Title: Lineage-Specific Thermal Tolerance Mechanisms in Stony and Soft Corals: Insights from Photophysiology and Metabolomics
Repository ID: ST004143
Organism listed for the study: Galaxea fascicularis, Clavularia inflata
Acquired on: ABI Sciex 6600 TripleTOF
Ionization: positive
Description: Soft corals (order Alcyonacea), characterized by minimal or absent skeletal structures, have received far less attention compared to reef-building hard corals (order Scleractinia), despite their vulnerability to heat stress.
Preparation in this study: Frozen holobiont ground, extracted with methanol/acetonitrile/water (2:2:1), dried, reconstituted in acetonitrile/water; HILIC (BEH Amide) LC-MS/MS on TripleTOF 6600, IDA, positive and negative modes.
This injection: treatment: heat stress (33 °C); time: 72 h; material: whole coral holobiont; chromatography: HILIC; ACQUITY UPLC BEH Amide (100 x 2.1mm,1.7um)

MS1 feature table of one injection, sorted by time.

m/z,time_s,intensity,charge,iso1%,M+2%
131.129,285,1.6e6,-,-,-
178.072,285,8.3e5,-,-,-
99.055,286,4.9e6,-,-,-
96.056,286,3.0e6,-,-,-
409.244,286,8.8e5,-,-,-
118.086,287,6.4e6,-,-,-
126.077,287,5.2e6,-,-,-
88.076,287,2.1e6,-,-,-
272.164,287,1.1e6,-,-,-
203.103,287,1.1e6,-,-,-
177.066,287,1.0e6,-,-,-
115.087,287,7.5e6,1,6,-
162.076,287,7.2e6,1,6,-
122.071,287,4.2e6,-,-,-
124.087,287,3.4e6,-,-,-
111.067,287,3.0e6,-,-,-
112.087,287,1.3e6,-,-,-
192.123,287,1.3e6,-,-,-
140.093,287,9.1e5,-,-,-
127.073,287,8.5e5,-,-,-
83.060,288,6.3e6,-,-,-
104.112,288,2.9e6,-,-,-
204.123,288,2.6e6,-,-,-
169.061,288,1.2e6,-,-,-
82.065,288,9.5e5,-,-,-
158.071,288,9.1e5,-,-,-
148.097,289,3.4e6,-,-,-
156.032,289,2.1e6,-,-,-
219.145,289,3.3e6,-,-,-
218.150,289,1.3e6,-,-,-
126.022,290,4.5e6,-,-,-
290.218,290,4.4e6,-,-,-
190.107,290,5.7e6,-,-,-
107.053,290,1.3e6,-,-,-
500.245,292,1.3e7,1,30,21
357.142,292,9.4e6,1,16,-
413.176,292,3.1e6,-,-,-
429.155,292,2.2e6,-,-,-
260.098,292,6.2e6,-,-,-
299.091,292,4.3e6,-,-,-
489.260,292,3.6e6,2,63,-
659.343,292,2.9e6,-,-,-
417.154,293,9.4e6,-,-,-
102.055,293,9.3e6,-,-,-
409.715,293,7.6e6,2,52,-
497.249,293,7.4e6,-,-,-
283.114,293,6.1e6,-,-,-
576.794,293,5.0e6,-,-,-
568.806,293,3.7e6,-,-,-
251.625,293,3.3e6,-,-,-
276.075,293,1.9e6,-,-,-
417.705,294,4.0e6,-,-,-
142.086,294,2.9e6,-,-,-
796.455,294,2.9e6,-,-,-
79.797,294,1.7e6,-,-,-
333.202,294,1.1e7,1,16,-
560.266,294,4.5e6,-,-,-
355.183,295,3.6e6,-,-,-
160.111,296,1.1e7,-,-,-
112.076,296,2.8e6,-,-,-
303.191,296,2.7e6,-,-,-
182.074,296,2.1e6,-,-,-
96.081,296,1.3e6,-,-,-
325.173,296,1.3e6,-,-,-
144.982,297,2.1e6,-,-,-
290.219,298,5.3e6,-,-,-
107.053,298,1.9e6,-,-,-
218.150,298,1.8e6,-,-,-
160.118,298,2.6e6,-,-,-
132.102,298,2.1e6,-,-,-
160.145,298,1.7e6,-,-,-
156.113,299,5.4e6,-,-,-
113.107,299,2.5e6,-,-,-
160.076,300,2.3e6,-,-,-
174.137,300,2.2e6,-,-,-
297.185,300,2.2e6,-,-,-
1073.611,300,2.0e6,-,-,-
279.218,300,1.3e6,-,-,-
228.072,300,4.5e6,-,-,-
244.049,300,3.3e6,-,-,-
324.239,300,1.9e6,-,-,-
306.166,300,1.6e6,-,-,-
250.053,300,1.4e6,-,-,-
269.098,300,1.3e6,-,-,-
212.128,300,1.1e6,-,-,-
172.097,301,5.5e6,-,-,-
147.078,301,3.5e6,-,-,-
246.082,301,1.2e6,-,-,-
166.097,301,1.1e6,-,-,-
115.087,302,1.2e7,1,7,-
128.071,302,9.4e6,-,-,-
325.131,302,5.6e6,1,20,-
190.108,302,2.0e6,-,-,-
189.113,302,1.4e6,-,-,-
263.061,302,1.3e6,-,-,-
114.066,302,1.2e6,-,-,-
172.087,302,1.1e6,-,-,-
158.071,302,9.3e5,-,-,-
318.116,302,1.2e7,-,-,-
85.028,302,8.0e6,-,-,-
126.077,302,6.4e6,-,-,-
145.049,302,2.0e6,-,-,-
205.120,302,2.0e6,-,-,-
198.079,302,8.3e5,-,-,-
148.085,303,4.1e6,-,-,-
361.160,303,2.4e6,-,-,-
402.260,303,1.8e6,-,-,-
472.254,303,1.8e6,-,-,-
160.128,303,1.6e6,-,-,-
177.113,303,1.3e6,-,-,-
160.062,303,1.1e6,-,-,-
212.093,303,1.0e6,-,-,-
191.093,303,8.4e5,-,-,-
114.091,304,1.3e7,-,-,-
197.165,304,1.3e7,1,14,-
244.167,304,5.1e6,-,-,-
192.079,304,2.8e6,-,-,-
111.092,304,2.2e6,-,-,-
130.050,304,1.6e6,-,-,-
96.044,304,1.3e6,-,-,-
159.124,304,1.2e6,-,-,-
139.098,304,1.2e6,-,-,-
86.096,304,1.1e6,-,-,-
282.120,304,1.0e6,-,-,-
228.124,304,9.6e5,-,-,-
147.067,304,8.1e5,-,-,-
274.103,304,4.4e6,-,-,-
437.158,304,2.2e6,-,-,-
138.103,304,1.1e6,-,-,-
140.082,304,1.1e6,-,-,-
84.044,304,8.8e5,-,-,-
100.112,304,8.7e5,-,-,-
163.073,304,8.6e5,-,-,-
139.086,304,8.6e5,-,-,-
165.113,304,8.3e5,-,-,-
180.077,305,7.2e6,-,-,-
130.086,305,6.3e6,-,-,-
504.153,305,1.1e6,-,-,-
97.040,305,1.1e6,-,-,-
201.088,305,9.8e5,-,-,-
165.077,305,9.2e5,-,-,-
118.086,306,9.1e6,-,-,-
276.155,306,3.7e6,-,-,-
84.081,306,2.0e6,-,-,-
391.204,306,1.1e6,-,-,-
81.045,306,1.0e6,-,-,-
90.055,306,2.4e6,-,-,-
214.144,306,1.7e6,-,-,-
177.066,306,1.4e6,-,-,-
244.129,306,1.3e6,-,-,-
177.077,306,1.3e6,-,-,-
71.060,306,1.3e6,-,-,-
141.066,306,1.2e6,-,-,-
115.050,306,1.1e6,-,-,-
178.098,306,1.1e6,-,-,-
75.055,306,9.9e5,-,-,-
301.139,307,8.2e6,1,17,-
204.105,307,6.2e6,-,-,-
122.071,307,5.8e6,-,-,-
134.071,307,3.1e6,-,-,-
206.139,307,1.6e6,-,-,-
123.092,307,1.2e6,-,-,-
223.041,307,1.2e6,-,-,-
126.066,307,1.2e6,-,-,-
142.098,307,1.1e6,-,-,-
240.003,307,1.1e6,-,-,-
127.087,307,1.0e6,-,-,-
336.165,307,1.0e6,-,-,-
282.014,307,9.1e5,-,-,-
131.082,307,9.1e5,-,-,-
133.076,307,8.2e5,-,-,-
258.145,308,2.2e6,-,-,-
185.082,308,1.7e6,-,-,-
178.109,308,9.9e5,-,-,-
177.088,308,8.6e5,-,-,-
97.076,308,5.3e6,-,-,-
191.066,308,1.7e6,-,-,-
154.061,308,1.2e6,-,-,-
156.113,309,4.6e6,-,-,-
71.061,309,3.6e6,-,-,-
333.213,309,1.8e6,-,-,-
101.095,309,1.3e6,-,-,-
100.087,309,1.3e6,-,-,-
165.047,309,9.6e5,-,-,-
200.025,309,9.5e5,-,-,-
104.071,310,7.4e6,-,-,-
87.044,310,7.2e6,-,-,-
86.060,310,5.9e6,-,-,-
88.087,310,3.4e6,-,-,-
193.020,310,2.6e6,-,-,-
245.149,311,4.0e6,-,-,-
117.074,312,1.4e6,-,-,-
289.139,312,4.1e6,-,-,-
143.082,313,9.9e6,1,9,-
126.077,313,8.3e6,-,-,-
196.133,313,3.6e6,-,-,-
70.065,313,2.4e6,-,-,-
175.098,313,2.2e6,-,-,-
103.087,313,1.6e6,-,-,-
213.123,313,1.3e6,-,-,-
160.090,314,8.6e6,-,-,-
98.071,314,7.0e6,-,-,-
112.062,314,4.5e6,-,-,-
150.077,314,2.3e6,-,-,-
203.103,314,1.8e6,-,-,-
85.051,314,1.6e6,-,-,-
420.149,314,1.1e6,-,-,-
197.992,314,1.0e6,-,-,-
191.093,314,9.8e5,-,-,-
189.088,314,8.4e5,-,-,-
107.060,314,8.1e5,-,-,-
118.086,314,7.9e6,-,-,-
88.076,314,7.5e6,-,-,-
108.056,314,4.1e6,-,-,-
322.990,314,1.6e6,-,-,-
159.067,314,1.4e6,-,-,-
160.111,314,1.3e6,-,-,-
204.087,314,1.2e6,-,-,-
73.076,314,1.2e6,-,-,-
141.077,314,8.4e5,-,-,-
126.077,315,8.6e6,-,-,-
212.128,315,6.0e6,1,11,-
165.058,315,5.8e6,1,12,-
135.067,315,2.9e6,-,-,-
161.082,315,2.3e6,-,-,-
127.073,315,1.7e6,-,-,-
114.066,315,1.4e6,-,-,-
130.061,315,9.5e5,-,-,-
151.035,315,8.9e5,-,-,-
170.118,315,8.5e5,-,-,-
201.113,315,8.1e5,-,-,-
96.056,316,4.8e6,-,-,-
178.107,316,4.2e6,-,-,-
101.071,316,4.2e6,-,-,-
120.056,316,2.6e6,-,-,-
136.062,316,1.5e6,-,-,-
247.004,316,1.4e6,-,-,-
177.066,316,1.3e6,-,-,-
212.105,316,9.8e5,-,-,-
179.093,316,8.2e5,-,-,-
239.139,316,9.5e6,1,13,-
160.104,316,4.6e6,-,-,-
192.102,316,2.0e6,-,-,-
75.055,316,1.1e6,-,-,-
81.045,316,8.6e5,-,-,-
256.154,317,2.3e6,-,-,-
84.081,317,2.2e6,-,-,-
218.150,317,1.8e6,-,-,-
153.077,317,9.1e5,-,-,-
182.032,317,8.2e5,-,-,-
186.089,318,7.2e6,-,-,-
200.128,318,5.3e6,-,-,-
102.091,318,5.0e6,-,-,-
163.110,318,4.5e6,-,-,-
225.123,318,3.9e6,-,-,-
184.072,318,2.0e6,-,-,-
154.073,318,1.9e6,-,-,-
189.123,318,1.8e6,-,-,-
85.040,318,1.7e6,-,-,-
141.102,318,1.0e6,-,-,-
151.098,318,9.3e5,-,-,-
125.071,318,1.3e7,-,-,-
224.059,318,3.6e6,-,-,-
297.185,318,3.0e6,-,-,-
140.082,318,1.5e6,-,-,-
315.196,318,1.4e6,-,-,-
146.118,318,1.0e6,-,-,-
96.081,318,9.5e5,-,-,-
206.077,318,9.5e5,-,-,-
155.082,318,8.2e5,-,-,-
158.071,319,1.6e6,-,-,-
139.062,319,8.4e5,-,-,-
217.119,319,8.3e5,-,-,-
329.057,320,2.5e6,-,-,-
409.014,320,2.5e6,-,-,-
157.097,320,2.3e6,-,-,-
208.100,320,2.2e6,-,-,-
184.095,320,1.5e6,-,-,-
101.073,320,1.3e6,-,-,-
168.063,320,1.2e7,1,8,-
641.220,320,5.8e6,1,38,-
230.082,320,5.5e6,-,-,-
228.054,320,4.5e6,-,-,-
72.081,320,3.7e6,-,-,-
244.049,320,3.5e6,-,-,-
482.165,320,2.6e6,1,30,-
184.058,320,2.3e6,-,-,-
514.156,320,2.2e6,-,-,-
149.027,320,1.7e6,-,-,-
370.128,320,1.7e6,-,-,-
415.624,320,1.4e6,-,-,-
209.077,320,1.2e6,-,-,-
512.123,320,8.5e5,-,-,-
625.242,321,1.0e7,1,57,37
474.176,321,9.3e6,1,20,-
147.078,321,8.2e6,-,-,-
647.225,321,7.5e6,1,62,40
228.072,321,7.3e6,1,16,16
190.045,321,7.2e6,-,-,-
502.150,321,6.0e6,-,-,-
496.143,321,5.9e6,1,35,23
329.102,321,5.8e6,1,14,-
480.181,321,5.7e6,1,32,-
351.083,321,5.2e6,-,-,-
480.167,321,4.4e6,-,-,-
303.155,321,4.2e6,-,-,-
198.053,321,3.7e6,-,-,-
341.168,321,3.7e6,1,22,-
503.149,321,3.5e6,-,-,-
481.169,321,3.3e6,-,-,-
80.050,321,3.1e6,-,-,-
663.201,321,3.1e6,1,53,-
504.149,321,2.7e6,-,-,-
502.165,321,2.3e6,-,-,-
438.128,321,2.2e6,-,-,-
669.207,321,2.0e6,-,-,-
404.635,321,1.9e6,2,52,-
198.112,321,1.8e6,-,-,-
605.173,321,1.7e6,-,-,-
499.150,321,1.5e6,-,-,-
430.149,321,1.3e6,-,-,-
396.646,321,1.2e6,-,-,-
164.082,321,1.2e6,-,-,-
218.139,321,1.2e6,-,-,-
354.151,321,1.2e6,-,-,-
163.061,321,1.1e6,-,-,-
161.105,321,9.2e5,-,-,-
206.019,321,9.1e5,-,-,-
227.104,321,8.9e5,-,-,-
239.104,321,8.2e5,-,-,-
99.092,321,8.0e5,-,-,-
422.151,322,3.5e6,-,-,-
333.166,322,1.9e6,-,-,-
355.204,322,1.4e6,-,-,-
301.139,322,1.2e6,-,-,-
133.076,322,1.0e6,-,-,-
329.170,322,8.8e5,-,-,-
165.114,322,8.7e5,-,-,-
518.141,322,9.7e5,-,-,-
411.093,322,8.1e5,-,-,-
258.149,323,4.2e6,-,-,-
106.086,323,1.4e6,-,-,-
199.098,323,1.4e6,-,-,-
142.086,323,1.3e6,-,-,-
170.117,323,9.8e5,-,-,-
233.113,323,9.1e5,-,-,-
146.052,323,8.3e5,-,-,-
118.086,324,1.0e7,-,-,-
196.133,324,8.4e6,1,10,-
132.077,324,7.3e6,-,-,-
114.091,324,6.8e6,-,-,-
160.088,324,4.3e6,-,-,-
190.107,324,4.2e6,-,-,-
98.060,324,3.0e6,-,-,-
146.093,324,2.9e6,-,-,-
201.088,324,1.9e6,-,-,-
146.097,324,1.4e6,-,-,-
220.061,324,1.1e6,-,-,-
225.088,324,8.2e5,-,-,-
125.082,324,3.6e6,-,-,-
254.161,324,3.1e6,-,-,-
298.137,324,2.0e6,-,-,-
100.072,324,1.8e6,-,-,-
171.063,324,1.5e6,-,-,-
309.100,324,1.4e6,-,-,-
219.098,324,1.3e6,-,-,-
266.031,324,1.2e6,-,-,-
142.050,324,1.2e6,-,-,-
150.103,324,1.1e6,-,-,-
222.134,324,9.3e5,-,-,-
137.071,324,8.9e5,-,-,-
141.077,324,8.6e5,-,-,-
274.105,325,3.1e6,-,-,-
276.155,325,2.4e6,-,-,-
215.104,325,1.2e6,-,-,-
340.123,325,1.2e6,-,-,-
168.077,325,1.2e6,-,-,-
118.086,326,9.0e6,-,-,-
194.118,326,7.8e6,1,14,-
124.087,326,4.2e6,-,-,-
164.128,326,3.6e6,-,-,-
183.062,326,3.4e6,-,-,-
172.097,326,9.0e5,-,-,-
126.077,326,8.1e6,-,-,-
156.102,326,3.4e6,-,-,-
201.123,326,1.9e6,-,-,-
150.039,326,8.7e5,-,-,-
186.103,326,8.6e5,-,-,-
146.075,327,5.9e6,-,-,-
117.066,327,3.9e6,-,-,-
250.054,327,2.7e6,-,-,-
272.036,327,1.3e6,-,-,-
160.133,328,2.4e6,-,-,-
76.076,328,1.1e6,-,-,-
145.050,328,9.2e5,-,-,-
291.130,328,5.5e6,-,-,-
207.069,328,2.7e6,-,-,-
377.138,328,2.2e6,-,-,-
306.155,328,1.6e6,-,-,-
173.128,328,1.4e6,-,-,-
